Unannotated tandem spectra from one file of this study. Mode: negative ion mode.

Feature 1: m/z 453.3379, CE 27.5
70.0699:1 407.3320:1 453.3376:100

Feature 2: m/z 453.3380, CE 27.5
70.0769:4 107.9212:1 125.0243:3 147.0453:1 166.7903:1 169.0140:4 174.0690:1 191.0361:1 245.0101:1 247.0263:1 249.9123:1 271.3238:1 273.0050:4 291.0161:1 300.9987:3 302.0045:1 407.3290:1 453.3382:100

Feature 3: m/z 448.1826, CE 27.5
59.0139:5 61.9884:100 125.0246:17 151.0039:4 178.9986:2 217.0141:3 218.0173:4 245.0090:3 246.0125:5 259.0613:15 269.0457:12 273.0046:9 274.0078:21 287.0563:12 420.0288:9

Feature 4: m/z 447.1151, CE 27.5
59.0139:51 71.0139:33 89.0246:35 101.0246:20 107.0142:7 113.0247:15 119.0354:16 125.0246:44 133.0508:8 168.0068:15 169.0145:57 211.0251:48 271.0461:44 273.0040:9 295.1038:100 300.9993:13 313.0565:9 447.1121:92

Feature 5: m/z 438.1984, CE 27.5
61.9884:100

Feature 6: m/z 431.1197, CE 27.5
59.0139:67 71.0138:15 71.0502:12 89.0245:6 107.0139:10 117.0559:74 123.0090:29 125.0246:52 138.0197:12 138.0561:21 139.0038:13 151.0038:25 159.0665:7 168.0066:7 169.0143:100 209.0820:12 211.0250:19 313.0563:19

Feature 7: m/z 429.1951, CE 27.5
99.9259:5 100.9337:4 115.9209:100 116.9210:5 116.9288:5 172.9550:5 429.1960:5

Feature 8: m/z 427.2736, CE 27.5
59.0138:100 70.0771:81 85.0296:30 229.0123:34 299.9933:63 427.2755:96

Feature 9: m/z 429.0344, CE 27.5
78.9591:6 79.9574:3 96.9602:100 125.0246:21 169.0144:47 170.0180:2 271.0451:2 331.0672:13

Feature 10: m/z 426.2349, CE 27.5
59.0139:13 61.9884:100 270.9856:4 286.0077:3 297.9754:2 298.9793:11 299.9821:3 300.9834:4 312.9998:3 314.0023:17 315.0034:2 316.0068:9 329.0262:19 330.0275:3 331.0301:8 344.0496:38 345.0524:5 346.0548:13

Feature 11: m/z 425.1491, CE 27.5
59.0139:3 120.9967:100 125.0245:2 169.0148:2 262.0121:6 263.0196:6 425.1502:3

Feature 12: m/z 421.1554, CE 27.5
59.0137:24 70.0686:23 70.0726:19 90.0094:9 96.9604:17 141.8558:10 218.1394:10 300.9995:100 421.1567:42

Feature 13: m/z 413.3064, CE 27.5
59.0137:1 69.3159:4 69.3202:3 300.9990:1 413.3064:100

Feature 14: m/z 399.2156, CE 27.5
130.8492:86 153.9223:90 282.3449:89 315.7867:91 391.4669:100

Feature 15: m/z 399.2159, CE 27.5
59.0139:32 68.9068:18 237.1137:18 301.0002:100

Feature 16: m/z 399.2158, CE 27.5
50.0567:45 51.9461:43 300.9973:100 301.9999:61

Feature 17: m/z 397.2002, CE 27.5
86.0898:97 93.3950:100 96.7730:90 111.3572:73 157.6127:88

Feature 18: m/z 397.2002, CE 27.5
86.0898:97 93.3950:100 96.7730:90 111.3572:73 157.6127:88

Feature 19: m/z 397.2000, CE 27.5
59.0138:100 72.0395:75 259.7669:82 272.0446:78 275.8323:78

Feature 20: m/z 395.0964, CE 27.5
78.9591:44 96.9697:100 395.1021:4

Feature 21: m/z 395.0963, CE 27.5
78.9591:47 96.9697:100

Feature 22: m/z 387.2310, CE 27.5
59.0137:100 71.0135:68 141.0166:68 227.8724:65 348.9639:64 352.1280:64 377.3359:65 381.3731:68

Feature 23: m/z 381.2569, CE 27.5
66.9222:6 67.0385:6 70.9692:13 79.9576:13 96.9601:100 122.0373:8 148.9220:7 188.1647:6 345.2804:73 346.2833:9

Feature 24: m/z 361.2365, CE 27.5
59.0139:18 279.2332:100 280.2369:11 361.2362:19

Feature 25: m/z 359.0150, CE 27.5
59.0139:87 157.0354:2 174.9927:23 201.0258:23 202.0273:3 217.0033:100 218.0065:4 317.0073:3 359.0159:6

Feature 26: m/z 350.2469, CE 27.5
59.0138:65 63.9194:14 96.9603:26 118.8772:11 121.0292:12 161.0244:53 189.0202:18 192.9587:58 233.0090:18 261.0045:100

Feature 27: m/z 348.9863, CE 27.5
61.9883:100 205.0011:4 205.9973:5 206.9746:62 207.9757:5

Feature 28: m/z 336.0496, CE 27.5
59.0138:3 108.0218:7 138.0199:100 139.0236:3

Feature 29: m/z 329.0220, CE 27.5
59.0139:48 117.0047:9 143.0205:3 159.0152:65 160.0163:5 168.9994:5 170.9788:12 187.0101:100 188.0070:12 201.0258:15 232.9833:2 274.9942:7 329.0209:2

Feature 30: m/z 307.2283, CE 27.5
59.0137:1 91.0192:1 119.0142:1 135.0088:1 147.0092:1 163.0043:1 216.9771:1 234.9879:1 263.0193:1 288.9627:1 307.2282:100

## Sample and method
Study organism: Punica granatum
Mass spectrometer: Q Exactive
Title: Reference metabolome of Punica granatum, several tissues, redundant spectra removed
